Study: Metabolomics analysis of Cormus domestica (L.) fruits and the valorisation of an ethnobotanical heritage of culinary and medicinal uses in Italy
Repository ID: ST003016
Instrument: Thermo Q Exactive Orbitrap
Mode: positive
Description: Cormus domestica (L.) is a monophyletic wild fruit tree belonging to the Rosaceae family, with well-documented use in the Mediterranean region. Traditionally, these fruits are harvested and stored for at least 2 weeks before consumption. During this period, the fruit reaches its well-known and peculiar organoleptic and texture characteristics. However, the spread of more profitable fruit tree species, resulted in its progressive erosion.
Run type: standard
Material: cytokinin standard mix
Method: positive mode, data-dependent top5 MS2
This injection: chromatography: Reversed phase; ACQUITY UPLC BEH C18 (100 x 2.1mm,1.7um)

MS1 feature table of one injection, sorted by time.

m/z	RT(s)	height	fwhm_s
191.070	321	1.5e5	4
520.332	322	1.0e6	3
525.288	322	9.1e5	3
241.104	322	1.6e5	12
553.246	323	1.2e6	3
548.291	323	1.1e6	3
157.086	323	3.6e5	40
186.112	323	1.6e5	14
117.091	323	1.4e5	11
130.923	324	1.7e5	7
192.115	324	1.6e5	16
75.100	324	1.5e5	13
130.055	325	3.7e5	381
221.114	325	3.4e5	33
112.076	325	1.9e5	7
149.060	325	1.8e5	26
216.159	325	1.5e5	7
190.979	325	1.5e5	9
211.132	326	2.1e5	29
281.136	326	1.7e5	8
163.075	327	7.4e5	14
319.079	327	2.3e5	127
297.279	327	2.1e5	17
168.138	327	2.0e5	11
292.198	327	1.9e5	11
285.279	327	1.7e5	13
152.951	327	1.6e5	13
195.062	328	4.4e5	19
202.144	328	1.7e5	33
276.217	328	1.6e5	6
232.154	329	9.0e5	18
246.170	329	4.0e5	14
274.201	329	3.8e5	13
197.117	329	3.5e5	43
232.169	329	2.7e5	3
253.083	329	1.9e5	13
97.065	329	5.0e5	11
215.127	329	4.0e5	7
201.112	329	2.1e5	11
228.196	329	1.8e5	27
185.057	329	1.8e5	7
102.009	329	1.7e5	7
139.953	330	9.9e5	267
173.977	330	8.1e5	162
149.096	330	1.9e5	56
188.164	330	1.8e5	22
116.990	330	1.7e5	11
149.018	330	1.5e5	27
213.146	331	3.3e5	10
111.023	331	2.1e5	9
171.959	331	1.4e5	8
253.141	332	9.7e5	10
238.113	332	4.8e5	16
178.159	333	3.2e5	12
255.120	333	3.0e5	15
164.143	333	2.1e5	9
142.086	333	1.8e5	9
310.131	334	1.2e6	2
123.044	334	4.8e5	114
130.923	334	1.9e5	15
167.070	334	2.1e5	72
195.138	334	1.9e5	11
193.120	334	1.8e5	8
235.130	334	1.7e5	3
200.164	334	1.7e5	14
178.975	334	1.7e5	22
132.920	334	1.6e5	11
157.097	334	1.5e5	7
249.109	335	4.5e5	9
180.979	335	3.8e5	31
271.151	335	3.8e5	21
186.185	335	3.4e5	11
261.131	335	2.3e5	23
204.159	335	2.3e5	11
166.061	335	2.2e5	44
172.988	335	1.9e5	13
120.055	335	1.9e5	20
313.273	335	1.8e5	13
96.953	335	1.6e5	36
176.988	335	1.4e5	13
181.029	336	1.1e6	327
75.100	336	1.8e5	22
119.981	336	1.6e5	15
276.180	337	2.6e5	4
167.118	337	2.1e5	11
272.185	337	1.8e5	12
197.006	337	1.8e5	26
263.125	338	3.4e5	12
118.990	338	1.7e5	36
414.269	338	1.6e5	45
313.177	338	1.5e5	11
196.130	338	5.3e5	9
212.164	338	2.8e5	3
116.990	338	1.4e5	4
174.149	339	6.8e5	10
360.129	339	6.3e5	3
156.138	339	2.8e5	25
131.107	339	2.0e5	11
134.081	339	1.8e5	49
136.000	339	1.7e5	32
